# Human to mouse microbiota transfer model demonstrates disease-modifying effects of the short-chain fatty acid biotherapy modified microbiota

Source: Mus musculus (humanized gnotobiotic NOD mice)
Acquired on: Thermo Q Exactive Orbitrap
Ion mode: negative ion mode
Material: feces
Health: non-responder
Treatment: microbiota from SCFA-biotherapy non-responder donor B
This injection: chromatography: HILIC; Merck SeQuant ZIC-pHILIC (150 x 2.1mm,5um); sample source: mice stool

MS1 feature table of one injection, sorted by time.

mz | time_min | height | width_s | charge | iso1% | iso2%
239.041 | 9.10 | 2.0e6 | 16 | - | - | -
177.011 | 9.10 | 1.6e6 | 4 | - | - | -
267.110 | 9.10 | 1.0e6 | 15 | - | - | -
219.740 | 9.10 | 5.0e5 | 19 | - | - | -
276.101 | 9.10 | 4.4e5 | 28 | - | - | -
661.323 | 9.10 | 3.6e5 | 7 | - | - | -
739.495 | 9.10 | 3.2e5 | 16 | - | - | -
398.168 | 9.10 | 3.1e5 | 25 | - | - | -
197.082 | 9.10 | 2.6e5 | 14 | - | - | -
294.146 | 9.11 | 4.3e5 | 25 | - | - | -
178.087 | 9.11 | 3.9e5 | 16 | - | - | -
301.151 | 9.11 | 3.1e5 | 18 | - | - | -
810.397 | 9.11 | 3.0e5 | 16 | - | - | -
122.066 | 9.11 | 2.6e5 | 9 | - | - | -
290.068 | 9.11 | 2.6e5 | 7 | - | - | -
266.103 | 9.13 | 9.0e5 | 36 | - | - | -
377.156 | 9.13 | 8.4e5 | 48 | - | - | -
376.153 | 9.13 | 4.0e5 | 35 | - | - | -
388.123 | 9.13 | 2.6e5 | 5 | - | - | -
357.098 | 9.13 | 2.5e5 | 12 | - | - | -
234.063 | 9.14 | 1.6e6 | 15 | - | - | -
660.321 | 9.14 | 7.1e5 | 15 | - | - | -
304.151 | 9.14 | 4.9e5 | 57 | - | - | -
209.082 | 9.14 | 4.4e5 | 15 | - | - | -
285.040 | 9.14 | 2.8e5 | 12 | - | - | -
187.072 | 9.14 | 2.7e5 | 35 | - | - | -
148.077 | 9.16 | 9.6e5 | 15 | - | - | -
211.028 | 9.16 | 8.2e5 | 15 | - | - | -
256.130 | 9.16 | 5.9e5 | 18 | - | - | -
178.018 | 9.16 | 5.4e5 | 14 | - | - | -
268.560 | 9.16 | 5.1e5 | 15 | - | - | -
389.222 | 9.16 | 3.5e5 | 27 | - | - | -
398.144 | 9.16 | 2.6e5 | 9 | - | - | -
365.147 | 9.16 | 2.4e5 | 4 | - | - | -
221.013 | 9.17 | 6.7e5 | 15 | - | - | -
205.035 | 9.17 | 6.1e5 | 17 | - | - | -
314.123 | 9.17 | 5.1e5 | 32 | - | - | -
385.256 | 9.17 | 5.0e5 | 28 | - | - | -
447.113 | 9.17 | 3.1e5 | 8 | - | - | -
280.082 | 9.17 | 2.8e5 | 12 | - | - | -
430.183 | 9.17 | 2.5e5 | 10 | - | - | -
809.395 | 9.19 | 6.5e5 | 15 | - | - | -
834.377 | 9.19 | 6.1e5 | 18 | - | - | -
120.045 | 9.19 | 5.7e5 | 15 | - | - | -
156.030 | 9.19 | 5.2e5 | 19 | - | - | -
207.087 | 9.19 | 5.0e5 | 25 | - | - | -
198.041 | 9.19 | 3.6e5 | 25 | - | - | -
351.156 | 9.19 | 3.6e5 | 39 | - | - | -
297.036 | 9.19 | 3.3e5 | 17 | - | - | -
325.140 | 9.19 | 3.3e5 | 10 | - | - | -
269.150 | 9.19 | 2.8e5 | 15 | - | - | -
263.034 | 9.19 | 2.4e5 | 11 | - | - | -
269.462 | 9.20 | 7.6e5 | 15 | - | - | -
405.197 | 9.20 | 4.5e5 | 15 | - | - | -
345.116 | 9.20 | 2.7e5 | 15 | - | - | -
523.145 | 9.20 | 2.4e5 | 8 | - | - | -
268.059 | 9.22 | 1.8e6 | 16 | - | - | -
404.194 | 9.22 | 1.7e6 | 21 | 2 | 47 | -
307.049 | 9.22 | 9.6e5 | 15 | - | - | -
347.124 | 9.22 | 8.0e5 | 25 | - | - | -
191.002 | 9.22 | 5.4e5 | 15 | - | - | -
291.054 | 9.22 | 4.9e5 | 15 | - | - | -
349.140 | 9.22 | 2.7e5 | 15 | - | - | -
557.157 | 9.22 | 2.6e5 | 5 | - | - | -
331.164 | 9.23 | 6.5e5 | 29 | - | - | -
193.050 | 9.23 | 5.4e5 | 22 | - | - | -
231.042 | 9.23 | 3.2e5 | 6 | - | - | -
253.217 | 9.23 | 2.7e5 | 22 | - | - | -
347.101 | 9.23 | 2.6e5 | 15 | - | - | -
366.120 | 9.23 | 2.5e5 | 7 | - | - | -
192.067 | 9.23 | 2.4e5 | 12 | - | - | -
537.124 | 9.25 | 1.8e6 | 15 | 1 | 24 | -
144.066 | 9.25 | 9.4e5 | 35 | - | - | -
833.876 | 9.25 | 8.1e5 | 19 | 1 | 43 | -
185.106 | 9.25 | 4.5e5 | 35 | - | - | -
308.082 | 9.25 | 4.1e5 | 18 | - | - | -
413.157 | 9.25 | 3.8e5 | 77 | - | - | -
238.108 | 9.25 | 2.6e5 | 49 | - | - | -
284.126 | 9.25 | 2.5e5 | 11 | - | - | -
179.035 | 9.26 | 2.5e6 | 18 | - | - | -
191.056 | 9.26 | 1.5e6 | 26 | - | - | -
598.148 | 9.26 | 1.3e6 | 46 | - | - | -
184.061 | 9.26 | 1.1e6 | 21 | - | - | -
223.064 | 9.26 | 7.2e5 | 26 | - | - | -
174.056 | 9.26 | 6.6e5 | 13 | - | - | -
175.025 | 9.28 | 1.3e6 | 15 | - | - | -
182.046 | 9.28 | 1.1e6 | 16 | - | - | -
236.104 | 9.28 | 1.1e6 | 19 | - | - | -
251.023 | 9.28 | 5.2e5 | 15 | - | - | -
170.065 | 9.28 | 4.1e5 | 28 | - | - | -
261.087 | 9.28 | 3.0e5 | 22 | - | - | -
248.057 | 9.28 | 3.0e5 | 21 | - | - | -
216.078 | 9.28 | 3.0e5 | 10 | - | - | -
267.135 | 9.28 | 2.8e5 | 22 | - | - | -
153.056 | 9.28 | 2.7e5 | 23 | - | - | -
357.250 | 9.29 | 7.3e5 | 44 | - | - | -
167.002 | 9.29 | 3.7e5 | 14 | - | - | -
390.050 | 9.29 | 3.3e5 | 15 | - | - | -
123.056 | 9.29 | 3.2e5 | 27 | - | - | -
227.023 | 9.29 | 2.7e5 | 29 | - | - | -
